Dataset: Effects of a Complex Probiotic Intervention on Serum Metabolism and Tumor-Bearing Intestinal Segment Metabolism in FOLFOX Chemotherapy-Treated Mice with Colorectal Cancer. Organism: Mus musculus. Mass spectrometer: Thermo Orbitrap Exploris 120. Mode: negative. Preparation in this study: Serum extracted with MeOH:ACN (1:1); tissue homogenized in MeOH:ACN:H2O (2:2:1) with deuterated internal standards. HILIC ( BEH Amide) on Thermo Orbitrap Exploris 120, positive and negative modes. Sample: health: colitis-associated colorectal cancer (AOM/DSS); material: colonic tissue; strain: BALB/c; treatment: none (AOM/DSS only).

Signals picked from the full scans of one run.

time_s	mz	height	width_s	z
23	494.274	3.0e6	3	1
23	220.061	2.5e6	5	-
23	160.040	3.8e7	4	1
23	251.015	3.5e7	3	1
23	227.201	2.9e7	3	1
23	347.258	9.2e6	3	1
23	223.996	9.1e6	3	-
23	127.998	8.6e6	3	-
23	470.274	7.7e6	3	1
23	468.258	6.1e6	3	1
23	301.129	5.0e6	3	-
23	476.276	4.5e6	4	1
23	188.019	4.4e6	4	-
23	442.294	4.2e6	3	1
23	444.258	4.2e6	3	-
23	225.006	2.8e6	3	-
23	416.279	2.6e6	3	-
23	399.273	2.5e6	3	1
23	373.258	2.4e6	3	-
24	319.226	1.2e8	3	1
24	343.226	3.2e7	3	1
24	308.118	2.2e7	3	2
24	508.253	1.2e7	3	-
24	271.227	1.2e7	4	-
24	321.242	9.6e6	3	1
24	199.169	7.4e6	3	-
24	345.242	6.5e6	3	-
24	317.211	4.0e6	4	1
24	190.050	3.4e6	7	-
24	323.258	3.2e6	3	-
25	295.227	4.8e7	3	1
25	122.975	3.6e7	3	-
25	254.053	7.9e6	3	2
25	329.102	5.8e6	3	-
25	502.181	4.9e6	2	-
25	293.211	4.7e6	3	1
25	171.138	4.3e6	3	-
25	163.039	3.9e6	3	-
25	493.242	3.1e6	3	-
25	309.169	2.6e6	2	-
25	392.097	2.5e6	3	-
25	157.123	5.9e7	3	1
25	747.515	3.6e7	3	1
25	293.175	3.5e7	3	1
25	297.242	2.8e7	3	1
25	299.258	1.8e7	3	1
25	407.255	1.7e7	2	1
25	613.297	9.4e6	2	1
25	99.008	8.2e6	2	1
25	129.055	6.9e6	3	-
25	745.500	6.7e6	3	-
25	236.104	4.1e6	3	-
25	477.248	3.9e6	7	1
25	309.126	3.3e6	6	2
25	281.211	3.2e6	3	-
25	315.107	3.2e6	3	2
25	221.154	3.1e6	2	-
25	469.242	3.0e6	2	-
25	455.263	2.8e6	5	1
25	368.261	2.8e6	2	-
25	356.170	2.6e6	3	-
26	268.030	4.4e7	5	1
26	279.195	3.6e7	3	1
26	173.008	3.2e7	3	1
26	205.034	2.3e7	3	1
26	236.004	1.5e7	5	1
26	241.011	1.4e7	5	1
26	347.024	9.0e6	3	-
26	142.998	7.8e6	3	1
26	112.987	7.6e6	4	-
26	499.216	7.0e6	2	-
26	335.221	5.8e6	4	1
26	262.051	5.1e6	5	2
26	379.050	3.7e6	2	-
26	453.211	3.5e6	2	-
26	111.008	3.5e6	5	-
26	145.014	3.0e6	5	-
26	241.072	2.9e6	3	-
26	509.272	2.9e6	3	1
27	284.960	1.0e7	3	1
27	80.916	1.0e7	4	-
27	78.919	9.6e6	4	-
27	158.201	8.1e6	3	-
27	129.019	7.7e6	9	1
27	143.107	4.1e6	3	-
27	359.221	3.9e6	4	1
27	153.019	8.2e6	3	1
27	340.117	8.0e6	3	-
27	140.986	5.8e6	5	-
27	277.122	5.4e6	3	-
27	233.029	4.7e6	9	1
28	435.286	5.6e6	3	1
28	213.149	2.9e6	4	1
28	409.271	5.9e6	3	1
28	313.237	3.1e6	7	1
29	89.024	3.4e7	2	1
29	599.281	3.4e6	4	1
30	379.013	5.9e7	3	1
30	189.003	5.3e7	5	1
30	122.975	3.6e7	20	1
30	117.019	3.4e7	5	1
30	161.008	1.5e7	5	1
30	71.014	1.3e7	6	1
30	312.986	9.3e6	5	1
30	400.996	3.7e6	3	-
30	288.928	3.5e6	5	1
30	329.011	3.1e6	3	1
30	89.024	4.2e7	4	1
30	125.035	7.4e6	4	1
32	196.010	4.9e6	3	-
32	387.252	4.6e6	3	1
32	455.315	4.3e6	5	1
32	115.076	3.9e6	3	1
32	147.029	2.5e6	5	-
33	101.024	6.2e6	4	1
33	254.014	4.8e6	5	1
34	111.019	3.1e8	3	1
34	414.211	8.1e6	7	1
34	253.030	4.9e6	5	1
34	248.079	3.9e6	4	2
34	194.048	3.6e6	4	-
34	315.253	2.7e6	5	1
34	920.609	2.5e6	3	1
36	149.060	2.0e7	4	1
36	772.525	1.8e7	4	1
36	868.604	1.4e7	4	1
36	866.588	6.2e6	3	1
36	864.573	5.0e6	4	1
36	241.082	4.6e6	3	-
36	748.525	4.3e7	4	1
36	746.510	4.1e7	3	1
36	750.540	1.9e7	4	1
36	840.573	1.8e7	5	1
36	774.540	1.0e7	4	1
36	165.055	8.3e6	5	1
36	776.555	4.0e6	4	1
36	770.510	3.5e6	4	1
36	495.307	2.5e6	5	1
37	722.510	4.7e7	4	1
37	555.270	1.1e7	6	1
37	790.534	5.6e6	3	1
37	788.519	5.1e6	5	1
37	557.286	3.6e6	5	1
37	422.326	3.3e6	4	1
37	559.302	3.1e6	6	1
37	726.541	2.8e6	5	1
37	720.494	2.7e6	4	1
38	766.536	1.6e7	5	1
38	764.519	1.1e7	5	1
38	762.504	1.0e7	5	1
38	842.588	9.6e6	5	1
38	844.603	5.9e6	6	1
38	531.271	5.7e6	6	1
38	493.292	3.7e6	5	1
38	166.050	3.6e6	5	1
38	353.232	3.0e6	8	1
38	738.505	7.2e6	7	1
38	700.526	3.1e6	6	1
39	509.286	2.1e7	7	1
40	816.573	1.4e7	7	1
40	818.588	1.2e7	7	1
40	507.271	9.9e6	8	1
40	333.206	3.4e6	15	-
40	740.519	2.8e6	7	1
40	351.216	2.4e7	7	1
40	101.060	1.3e7	5	1
40	414.211	8.5e6	5	1
41	790.558	8.8e6	7	1
41	542.258	3.7e6	5	1
41	159.102	3.3e6	6	1
41	131.071	2.8e6	7	1
41	742.536	2.4e6	7	1
42	792.573	3.7e6	8	1
42	180.033	2.0e7	7	1
43	389.268	1.0e7	6	1
43	449.289	2.7e6	5	1
44	279.080	8.0e6	7	1
44	511.302	2.5e6	16	1
44	278.050	2.1e7	7	1
44	261.024	8.9e6	9	1
44	470.122	3.3e6	6	1
45	87.008	7.0e7	4	1
45	190.035	2.5e7	16	1
45	253.030	2.2e7	19	1
45	102.019	1.2e7	6	-
45	99.008	1.1e7	5	-
45	91.055	5.0e6	5	1
45	177.040	4.6e6	7	1
45	242.175	4.5e6	4	1
45	94.980	3.0e6	11	-
45	135.045	2.8e6	5	1
46	137.986	7.0e6	14	1
46	147.029	4.6e6	20	1
47	87.008	7.2e7	8	-
47	279.035	1.3e7	10	1
47	381.077	1.1e7	9	1
47	102.019	1.1e7	3	1
48	173.008	2.4e7	16	1
48	364.050	1.7e7	11	1
48	382.061	3.6e6	11	-
